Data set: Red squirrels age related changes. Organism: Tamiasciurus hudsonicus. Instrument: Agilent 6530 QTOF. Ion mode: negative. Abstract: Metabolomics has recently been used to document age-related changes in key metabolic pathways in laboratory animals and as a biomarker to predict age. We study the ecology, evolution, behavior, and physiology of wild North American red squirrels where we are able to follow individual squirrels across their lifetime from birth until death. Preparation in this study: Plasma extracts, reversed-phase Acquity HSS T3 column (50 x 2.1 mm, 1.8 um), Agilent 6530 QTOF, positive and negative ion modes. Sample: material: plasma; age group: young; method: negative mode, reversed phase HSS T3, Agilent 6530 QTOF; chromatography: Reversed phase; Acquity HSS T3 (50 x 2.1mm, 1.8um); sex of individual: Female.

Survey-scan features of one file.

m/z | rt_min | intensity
309.280 | 23.31 | 3.6e4
624.425 | 23.31 | 1.7e4
719.536 | 23.66 | 2.6e4
311.296 | 23.67 | 9.2e3
652.457 | 23.71 | 1.1e4
752.545 | 23.73 | 8.7e3
745.552 | 23.77 | 4.8e4
735.523 | 23.77 | 9.2e3
813.539 | 23.77 | 7.9e3
619.290 | 23.78 | 1.2e4
818.556 | 23.79 | 8.8e3
765.577 | 23.80 | 2.2e4
595.290 | 23.81 | 1.2e4
723.521 | 23.86 | 1.2e4
733.552 | 23.87 | 7.2e4
801.539 | 23.87 | 1.1e4
421.227 | 23.91 | 2.7e4
325.184 | 23.92 | 2.1e4
581.367 | 23.93 | 4.6e5
305.179 | 23.93 | 5.4e4
591.394 | 23.93 | 2.6e4
774.530 | 23.95 | 2.1e4
744.563 | 23.95 | 2.0e4
734.536 | 23.96 | 1.9e4
824.545 | 24.03 | 2.2e4
217.952 | 24.03 | 2.2e4
800.545 | 24.05 | 4.3e4
816.557 | 24.08 | 1.1e4
659.514 | 24.08 | 2.4e4
747.569 | 24.09 | 3.1e5
737.538 | 24.10 | 2.8e4
815.554 | 24.11 | 2.4e4
874.560 | 24.12 | 9.5e3
812.546 | 24.14 | 1.7e4
600.521 | 24.15 | 1.7e4
850.562 | 24.16 | 1.1e5
918.548 | 24.16 | 1.3e4
840.533 | 24.16 | 1.1e4
788.975 | 24.16 | 8.3e3
788.546 | 24.18 | 3.5e4
762.509 | 24.18 | 3.5e4
491.360 | 24.18 | 8.8e3
826.563 | 24.21 | 2.7e5
738.510 | 24.22 | 7.4e4
816.533 | 24.23 | 1.9e4
773.581 | 24.24 | 9.3e3
894.548 | 24.25 | 2.1e4
776.546 | 24.29 | 2.7e4
749.583 | 24.31 | 3.1e4
814.561 | 24.31 | 1.1e4
850.563 | 24.34 | 1.1e5
918.549 | 24.34 | 1.5e4
840.534 | 24.34 | 1.2e4
763.516 | 24.35 | 1.2e4
761.582 | 24.36 | 1.5e4
762.515 | 24.38 | 2.6e4
894.548 | 24.38 | 1.4e4
816.533 | 24.39 | 2.1e4
826.563 | 24.40 | 3.3e5
738.511 | 24.43 | 2.7e5
746.515 | 24.43 | 3.3e4
802.564 | 24.46 | 4.8e5
714.510 | 24.48 | 3.4e5
788.525 | 24.48 | 5.9e4
582.511 | 24.48 | 5.8e4
792.533 | 24.49 | 2.3e4
722.514 | 24.49 | 1.3e4
870.548 | 24.51 | 1.2e4
842.548 | 24.53 | 1.1e4
852.578 | 24.54 | 1.5e5
790.559 | 24.55 | 8.1e3
764.526 | 24.57 | 2.8e5
828.579 | 24.58 | 3.2e5
740.526 | 24.60 | 4.5e5
896.564 | 24.65 | 1.2e4
746.515 | 24.67 | 1.9e5
687.545 | 24.67 | 4.8e4
608.526 | 24.67 | 1.0e4
775.598 | 24.68 | 5.9e4
792.549 | 24.68 | 9.5e3
808.515 | 24.68 | 8.7e3
852.577 | 24.68 | 6.1e4
885.552 | 24.68 | 5.2e4
861.551 | 24.68 | 3.3e4
465.305 | 24.68 | 2.6e4
818.550 | 24.68 | 1.8e4
325.184 | 24.68 | 1.7e4
112.986 | 24.69 | 9.5e4
833.521 | 24.69 | 3.2e4
887.564 | 24.69 | 2.9e4
485.274 | 24.69 | 1.7e4
810.565 | 24.69 | 1.6e4
857.521 | 24.69 | 1.5e4
116.928 | 24.69 | 1.0e4
486.277 | 24.69 | 8.8e3
764.526 | 24.70 | 2.3e5
768.553 | 24.70 | 1.3e4
832.531 | 24.70 | 8.1e3
144.923 | 24.71 | 2.4e4
878.592 | 24.71 | 1.8e4
722.516 | 24.72 | 9.5e5
840.578 | 24.72 | 5.3e4
790.521 | 24.72 | 4.2e4
584.527 | 24.72 | 4.1e4
574.498 | 24.72 | 1.1e4
752.526 | 24.73 | 7.0e4
514.277 | 24.73 | 5.3e4
130.944 | 24.73 | 5.3e4
100.934 | 24.73 | 4.9e4
778.561 | 24.73 | 4.6e4
748.527 | 24.73 | 2.6e4
773.533 | 24.73 | 2.4e4
628.553 | 24.74 | 1.5e4
772.530 | 24.77 | 4.2e4
698.513 | 24.78 | 5.1e4
816.577 | 24.78 | 1.1e5
728.524 | 24.78 | 1.8e4
818.605 | 24.78 | 1.7e4
884.563 | 24.78 | 1.1e4
806.549 | 24.79 | 9.1e3
854.592 | 24.82 | 3.6e4
596.526 | 24.82 | 8.9e3
812.582 | 24.83 | 1.3e4
217.952 | 24.83 | 1.3e4
878.591 | 24.83 | 8.2e3
790.543 | 24.87 | 2.1e4
748.531 | 24.88 | 2.5e5
794.549 | 24.88 | 2.3e4
804.579 | 24.89 | 3.6e5
716.526 | 24.90 | 9.3e4
774.545 | 24.90 | 1.3e4
700.531 | 24.91 | 9.3e4
724.531 | 24.92 | 8.3e4
872.564 | 24.94 | 1.6e4
736.529 | 24.96 | 8.2e3
217.952 | 24.97 | 1.4e4
878.593 | 24.99 | 4.5e4
838.597 | 24.99 | 2.6e4
790.542 | 25.02 | 4.5e4
814.597 | 25.02 | 1.0e4
898.579 | 25.02 | 8.4e3
750.544 | 25.03 | 3.6e4
748.529 | 25.04 | 2.7e4
726.545 | 25.06 | 4.2e4
844.564 | 25.06 | 1.2e4
854.594 | 25.07 | 2.2e5
736.529 | 25.08 | 3.3e4
766.542 | 25.11 | 6.0e5
830.595 | 25.14 | 2.5e5
712.530 | 25.15 | 2.1e4
742.542 | 25.17 | 8.0e5
750.546 | 25.19 | 1.5e4
724.530 | 25.19 | 9.0e3
833.591 | 25.19 | 8.2e3
820.567 | 25.19 | 1.7e4
610.542 | 25.20 | 3.2e4
774.545 | 25.20 | 1.1e4
898.579 | 25.23 | 1.4e4
880.607 | 25.24 | 1.2e4
738.544 | 25.24 | 9.7e3
818.592 | 25.29 | 3.1e4
700.529 | 25.29 | 9.6e3
714.544 | 25.29 | 8.2e3
173.929 | 25.30 | 1.2e4
217.952 | 25.33 | 1.6e4
774.545 | 25.39 | 3.6e4
790.597 | 25.39 | 1.6e4
129.936 | 25.40 | 1.0e4
803.628 | 25.42 | 1.8e4
924.594 | 25.42 | 1.2e4
856.609 | 25.43 | 8.3e4
173.929 | 25.43 | 1.2e4
768.555 | 25.44 | 9.4e3
846.582 | 25.44 | 9.2e3
880.609 | 25.45 | 2.3e4
792.559 | 25.46 | 8.9e3
750.546 | 25.49 | 1.6e5
818.534 | 25.50 | 1.2e4
806.592 | 25.54 | 1.8e4
776.561 | 25.56 | 1.5e4
656.584 | 25.57 | 1.3e4
646.555 | 25.58 | 2.1e4
742.530 | 25.58 | 1.8e4
726.546 | 25.59 | 9.9e4
794.533 | 25.59 | 1.1e4
844.607 | 25.59 | 2.4e4
840.612 | 25.66 | 1.7e4
173.929 | 25.67 | 8.4e3
900.595 | 25.69 | 1.3e4
752.562 | 25.71 | 2.8e5
832.609 | 25.72 | 1.5e5
822.578 | 25.73 | 1.5e4
744.556 | 25.74 | 6.0e4
816.613 | 25.74 | 1.4e4
728.562 | 25.76 | 2.7e5
796.549 | 25.80 | 9.0e3
855.660 | 25.83 | 1.1e4
858.624 | 25.99 | 3.1e4
926.610 | 26.00 | 7.8e3
756.547 | 26.12 | 2.0e4
